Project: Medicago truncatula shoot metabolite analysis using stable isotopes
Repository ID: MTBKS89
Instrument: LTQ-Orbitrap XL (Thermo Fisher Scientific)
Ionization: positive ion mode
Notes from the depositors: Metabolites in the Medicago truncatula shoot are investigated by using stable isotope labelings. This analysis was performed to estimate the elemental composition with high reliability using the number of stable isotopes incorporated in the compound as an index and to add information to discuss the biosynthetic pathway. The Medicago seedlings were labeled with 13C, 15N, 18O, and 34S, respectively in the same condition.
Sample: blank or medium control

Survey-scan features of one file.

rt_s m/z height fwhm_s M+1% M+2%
2722 443.374 1.1e4 45 - -
2722 860.539 1.1e4 28 - -
2722 631.331 9.3e3 30 - -
2722 801.585 9.1e3 16 - -
2722 507.405 9.0e3 12 - -
2722 536.166 8.7e3 32 - -
2724 852.761 1.7e4 67 - -
2724 746.572 1.2e4 31 - -
2724 772.587 1.2e4 47 - -
2724 434.239 1.1e4 57 - -
2724 440.268 1.1e4 76 - -
2724 506.297 1.1e4 123 - -
2724 736.486 1.0e4 24 - -
2724 278.191 1.0e4 22 - -
2724 485.236 1.0e4 18 - -
2724 311.147 1.0e4 12 - -
2724 520.313 9.0e3 30 - -
2726 712.489 2.2e4 274 - -
2726 360.265 1.3e4 55 - -
2726 265.253 9.6e3 18 - -
2728 654.604 2.1e4 285 - -
2728 783.648 1.3e4 57 - -
2728 256.116 1.1e4 37 - -
2728 183.102 8.7e3 29 - -
2728 184.986 8.6e3 12 - -
2730 691.475 1.5e4 316 - -
2730 303.232 1.2e4 12 - -
2732 585.289 1.3e4 139 - -
2732 354.319 1.3e4 55 - -
2732 376.288 1.0e4 22 - -
2732 269.211 1.0e4 45 - -
2732 483.221 9.6e3 26 - -
2734 773.523 1.3e4 47 - -
2734 788.665 1.1e4 12 - -
2734 789.622 1.0e4 37 - -
2734 718.440 9.5e3 18 - -
2734 329.269 9.0e3 20 - -
2736 623.454 2.0e4 28 76 -
2736 782.541 1.3e4 32 - -
2736 676.456 1.1e4 18 - -
2736 266.191 8.4e3 10 - -
2736 508.276 8.3e3 14 - -
2738 606.386 1.7e4 571 - -
2738 647.326 1.1e4 79 - -
2738 726.508 1.0e4 41 - -
2738 406.749 9.4e3 16 - -
2738 635.393 8.1e3 10 - -
2740 596.393 2.3e4 812 - -
2740 804.576 1.4e4 398 - -
2740 802.681 1.2e4 53 - -
2740 608.393 1.1e4 28 - -
2740 255.159 1.0e4 16 - -
2740 427.379 9.7e3 22 - -
2740 780.618 9.6e3 63 - -
2742 404.210 3.1e4 12 - -
2742 727.454 2.2e4 436 - -
2742 758.599 2.1e4 41 - -
2742 782.604 1.5e4 61 - -
2742 577.495 1.4e4 16 - -
2742 599.487 1.2e4 34 - -
2742 634.380 1.0e4 28 - -
2742 620.365 8.0e3 14 - -
2744 252.175 1.3e4 62 - -
2744 323.147 8.5e3 24 - -
2744 197.081 8.2e3 16 - -
2746 249.185 2.1e4 12 - -
2746 299.258 1.5e4 16 - -
2746 708.491 1.4e4 24 - -
2746 592.370 1.3e4 53 - -
2746 601.942 1.1e4 35 - -
2746 593.382 1.0e4 26 - -
2746 596.511 9.2e3 14 - -
2748 469.314 1.2e4 57 - -
2750 601.284 9.4e3 10 - -
2750 320.207 8.9e3 14 - -
2750 782.645 7.9e3 12 - -
2752 301.217 2.7e4 14 - -
2752 436.270 1.2e4 24 - -
2752 383.204 1.0e4 28 - -
2754 429.229 9.6e3 20 - -
2756 601.440 1.9e4 33 - -
2756 611.634 1.9e4 309 - -
2756 522.292 1.2e4 16 - -
2756 417.210 8.7e3 22 - -
2756 721.503 7.8e3 16 - -
2758 760.593 2.8e4 18 - -
2758 273.222 1.7e4 10 - -
2758 439.194 1.2e4 63 - -
2758 255.159 1.0e4 14 - -
2758 247.167 9.2e3 30 - -
2758 471.247 9.0e3 43 - -
2758 611.305 8.2e3 16 - -
2758 107.967 8.1e3 18 - -
2758 427.231 7.7e3 20 - -
2760 287.270 1.2e4 8 - -
2760 250.159 1.0e4 23 - -
2760 427.379 9.4e3 19 - -
2760 467.262 8.6e3 19 - -
2762 796.548 8.6e3 25 - -
2764 773.656 2.0e4 399 - -
